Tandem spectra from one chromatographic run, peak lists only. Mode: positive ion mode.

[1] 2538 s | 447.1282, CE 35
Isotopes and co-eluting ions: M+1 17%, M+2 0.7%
strong (>30%): 285.1226 286.1243

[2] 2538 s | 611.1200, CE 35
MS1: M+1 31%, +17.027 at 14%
strong (>30%): 593.1672
medium (5-30%): 444.5050 579.1776 595.2179 347.2165 449.4982 473.0826 535.1699 401.3721 564.4446 515.0824
weak (<5%): 588.8974 413.3679 373.4448 467.7006 543.9556 464.2119 457.8865 567.0826 443.4067 601.1990 181.0387 286.9099 465.3729 433.8486 540.8452 310.1116

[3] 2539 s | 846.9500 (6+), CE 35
strong (>30%): 893.8066 916.4328
medium (5-30%): 953.6229 976.0624 930.6013 1116.9742 813.5856 890.4086
weak (<5%): 952.9743 949.9577 894.7477 972.5435 1976.5929 1994.7692 758.5635

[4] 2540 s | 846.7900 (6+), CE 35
strong (>30%): 893.7679 916.4272 953.4768
medium (5-30%): 976.1142 813.6155 1116.9255 930.5588 1938.1078 890.2094 949.9725
weak (<5%): 1971.2902 912.9011 1980.2039 814.9297 1872.0544 954.6816 972.2831 810.7534 1972.1686

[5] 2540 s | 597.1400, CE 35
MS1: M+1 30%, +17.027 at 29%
strong (>30%): 578.6749 521.0632 336.1886
medium (5-30%): 530.0023 587.3968 499.0109 449.2681 318.1887 235.0441 337.0805
weak (<5%): 434.9731 202.8891 479.2008 588.3755 500.0168 384.0519 413.2377 579.9504 552.3083 522.0412 454.2057 577.9399 546.4859

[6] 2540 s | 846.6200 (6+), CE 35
strong (>30%): 893.7244 1993.6576 916.3332 953.3312 975.9905
medium (5-30%): 930.5457 813.4844 1116.6427 1974.1282 890.1424 1117.3781
weak (<5%): 1995.6710 1990.2709 949.8990 894.7761 972.3198 595.3931 880.3251 974.4648 1144.9170 1890.4891 814.5104 977.4568

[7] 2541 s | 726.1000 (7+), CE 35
strong (>30%): 813.6855 893.7447 775.7131 794.7722 744.9881 763.8401
medium (5-30%): 697.3168 1946.9850 810.7856 813.0515 814.8633 916.5769 802.7531
weak (<5%): 1945.8883 707.2087 1903.9911 757.9511 817.3694 848.4598 821.4967 792.1264 713.7830 1967.0599 1968.3199 698.3030 758.6319 795.6742 1997.4338

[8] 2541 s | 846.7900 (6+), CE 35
strong (>30%): 893.7444 916.4113 953.3809
medium (5-30%): 975.9518 1116.8582 813.5650 930.6938 1948.2170 1995.8131 1929.1267 890.2379 972.5271
weak (<5%): 1972.6672 1866.7161 758.3242 1990.8402 949.9665 1974.4484 1969.9968 814.4695 535.0240 1927.5851 943.3784 1983.6866

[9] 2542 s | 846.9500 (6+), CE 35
strong (>30%): 893.8129 916.3908
medium (5-30%): 953.5154 930.5977 976.0567 1116.8958 813.8007 1998.3954 1990.6624 890.2985 1980.0282
weak (<5%): 1995.5364 1970.0626 813.1317 949.7793 810.7379 954.7022 880.2766 972.5502 952.8821 1991.3021 984.4932

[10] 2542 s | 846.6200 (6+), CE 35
strong (>30%): 893.7205 1989.4957 916.2493 953.2617
medium (5-30%): 930.5079 976.0391 1116.8447 813.5432 1994.9608 1971.5829 1827.9413 1956.9275 972.5950
weak (<5%): 890.1187 1993.5480 810.5959 894.6540 758.2294 1992.5001 1951.4207 1999.8344 975.0408 1968.3475 880.3790

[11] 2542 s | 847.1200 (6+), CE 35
strong (>30%): 893.8338 916.4482 953.4424
medium (5-30%): 976.0638 1116.8008 930.6163 813.6387 1995.3678 1991.6844
weak (<5%): 890.2265 1117.6875 814.3883 977.0703 954.5683 1938.4254 896.0750 810.6303 482.2925 1947.7819 912.8337 972.6555 817.9426 612.3104

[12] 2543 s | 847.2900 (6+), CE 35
strong (>30%): 893.9250 916.5391
medium (5-30%): 953.6660 975.9739 813.6872 930.5922 1116.8013 976.5979 1117.4884 1922.7428 931.2932 1989.8575
weak (<5%): 972.6372 890.6885 1937.2225 952.9241 810.7407 1897.7230 978.1059 893.2189 912.7114 880.6826 950.1489 955.1684 895.9199

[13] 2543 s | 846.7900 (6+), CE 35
strong (>30%): 893.7766 916.3671 953.3864 976.0941
medium (5-30%): 930.5529 813.5568 1117.0973 890.4122 1116.4246
weak (<5%): 1982.1228 1975.7010 1990.4991 758.1995 972.6247 894.6783 810.3869 942.8467 895.3956 977.7682 1002.9975 1914.3108 1961.9308 949.8975 886.7463 1092.7327

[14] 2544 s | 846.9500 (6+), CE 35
strong (>30%): 893.8123 916.4265 953.4397
medium (5-30%): 930.6617 813.6592 976.2212 1116.9474 890.2759 975.6060
weak (<5%): 972.6487 894.8184 950.0217 1993.6139 880.3226 978.2737 1145.1434 1871.1676 810.7892 1889.2052

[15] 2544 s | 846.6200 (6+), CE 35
strong (>30%): 893.6536 916.3098 975.9250
medium (5-30%): 953.3179 930.4602 1116.8431 813.6329 1991.6832 972.4858 890.3415
weak (<5%): 949.7338 954.2766 894.8150 1997.7352 758.2518 1112.4030 482.4066 977.9765 1001.0847 978.9789 810.3466 912.7604 886.6303 927.0053

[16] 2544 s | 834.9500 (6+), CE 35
strong (>30%): 879.5775 902.2077 939.2001
medium (5-30%): 961.8848 1099.1714 916.4073 801.7311 1959.6224
weak (<5%): 876.1002 958.3690 935.7086 940.2858 1873.9222 964.2053 880.4742 782.9302 986.4901

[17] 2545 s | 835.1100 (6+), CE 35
strong (>30%): 879.6391 902.1819
medium (5-30%): 916.4289 1099.0774 939.3433 801.8306 962.0547 876.0731 961.4363 1938.6740
weak (<5%): 958.0513 1992.5505 879.0262 938.7424 1985.4579 963.1578 1994.9708 935.8543 798.9261 1094.8171 940.6328 898.8006

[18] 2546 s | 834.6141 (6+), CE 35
strong (>30%): 879.5429 902.1431 1099.0964 939.1849
medium (5-30%): 916.3864 961.8491 801.7921 935.6326 1978.5310
weak (<5%): 1907.7408 1922.2618 1900.2771 898.6476 962.7452 1042.7444 1768.4954 499.4318 940.2842 880.5083 803.0504 881.5283 1980.1893 1984.2115 1851.2469 1903.1969 1145.0369

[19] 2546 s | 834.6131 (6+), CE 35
strong (>30%): 879.6325 902.2433 1987.4441
medium (5-30%): 961.8640 1971.1368 801.7632 916.3667 939.0027 1099.6168 939.6567 1098.8691 1940.8678 1969.3850 1948.9270 1939.9142 935.6863
weak (<5%): 1951.3484 875.9379 958.3256 1792.4167 941.0340 872.5676 1995.1222 1127.3875 986.0041 881.1429 903.1042 1095.0271

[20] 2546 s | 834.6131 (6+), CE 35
strong (>30%): 879.6158 902.2061
medium (5-30%): 916.3723 939.1364 962.1431 1099.4050 801.7776 1923.9294 939.8182 935.7388
weak (<5%): 961.5164 1950.5194 1098.7227 1903.2755 1991.9532 875.9963 898.5041 880.8622 1990.7323 958.4014 940.6756 595.2234 1972.0721

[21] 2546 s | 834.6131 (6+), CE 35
strong (>30%): 879.5262 902.1718
medium (5-30%): 939.2036 961.8948 1099.1013 801.6468 916.3276 1975.5266
weak (<5%): 958.2853 876.1563 961.2344 898.5771 880.5674 798.6406 935.7625 595.3667

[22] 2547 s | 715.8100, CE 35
strong (>30%): 687.5544
medium (5-30%): 673.2733 549.1204 499.3008 679.4071 412.2922 686.9525 481.6698 299.1924 703.3734 688.5362 563.3600 695.1431 482.4962 692.2059 612.7015 605.6155 674.0463 493.4632 697.2724 664.4437 595.4068 385.8306 500.0093 395.2720 594.4803 273.8549 700.9796

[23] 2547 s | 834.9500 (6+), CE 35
strong (>30%): 879.5594 902.2473 939.2492
medium (5-30%): 961.9204 916.3567 1099.0991 801.7844
weak (<5%): 876.2523 1099.8831 880.5671 898.6357 1986.6078 935.8496 1951.4557 958.3300 799.0336 595.4183 963.1243

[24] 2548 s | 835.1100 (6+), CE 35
strong (>30%): 879.6331 902.1477
medium (5-30%): 939.1866 961.8640 916.4205 1099.1613 801.7267 1993.1736 876.0144
weak (<5%): 1892.6884 1875.7943 935.6581 958.5861 798.7571 940.3743 802.6909 898.5167 903.1270

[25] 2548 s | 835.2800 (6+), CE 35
strong (>30%): 879.6232 902.2623 939.2688
medium (5-30%): 961.9475 916.4627 1099.2657 801.7877 1974.6364 876.2358
weak (<5%): 935.7143 1904.2913 802.7225 798.7617 963.2612 1098.6187 958.5102 1984.0437 1978.1581

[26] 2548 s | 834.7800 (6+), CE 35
strong (>30%): 879.5598 902.0895
medium (5-30%): 939.1851 916.2918 961.8682 1099.0504 801.7104 1913.1459 876.0101 935.8019
weak (<5%): 1874.9309 1932.3463 1996.2643 958.2103 1993.6559 1976.3489 798.7053 986.6608

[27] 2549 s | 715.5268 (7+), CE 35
strong (>30%): 801.8498 879.5783 1995.0536 782.8637 733.1236
medium (5-30%): 752.0296 763.6599 1956.8824 687.3698 902.4366 916.3701 1964.5632 1985.6589 1971.3064 798.7133
weak (<5%): 1996.3778 803.6729 684.7053 779.8060 766.0554 860.3195 740.2103 788.4232 783.7510 784.6442 1959.1667 880.4355 1910.2107

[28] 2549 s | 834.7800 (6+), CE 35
strong (>30%): 879.5419 902.1280
medium (5-30%): 939.0998 961.8183 801.7319 1099.0549 916.3513 1996.9677 1969.9974 1963.2120 1994.9944
weak (<5%): 958.3475 1999.2538 1910.1135 876.0260 935.9412 751.9683 1993.3026 1042.4165 798.8451 1127.1420

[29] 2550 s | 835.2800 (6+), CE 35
strong (>30%): 879.6683 902.2547 939.3835
medium (5-30%): 916.4340 1099.2117 961.9136 801.7907 876.1298
weak (<5%): 936.0383 802.7197 798.8735 958.5724 957.8220 722.6817 898.5993

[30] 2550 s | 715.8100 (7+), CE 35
strong (>30%): 801.8116 879.5646 751.9805 782.8708
medium (5-30%): 733.1516 763.8145 687.3531 798.8856 1968.7965 916.3464 902.1649
weak (<5%): 803.4482 788.7603 684.8392 804.2740 779.8591 1984.1957 766.3969 834.5203 784.9764 805.5646 762.6055 1961.2526 1989.7664 299.2982 563.3792 1949.0060

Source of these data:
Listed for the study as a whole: food metagenome, blank sample
Acquired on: LTQ-FT (Thermo Fisher Scientific)
This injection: food: Tofu; organism: food metagenome
Title: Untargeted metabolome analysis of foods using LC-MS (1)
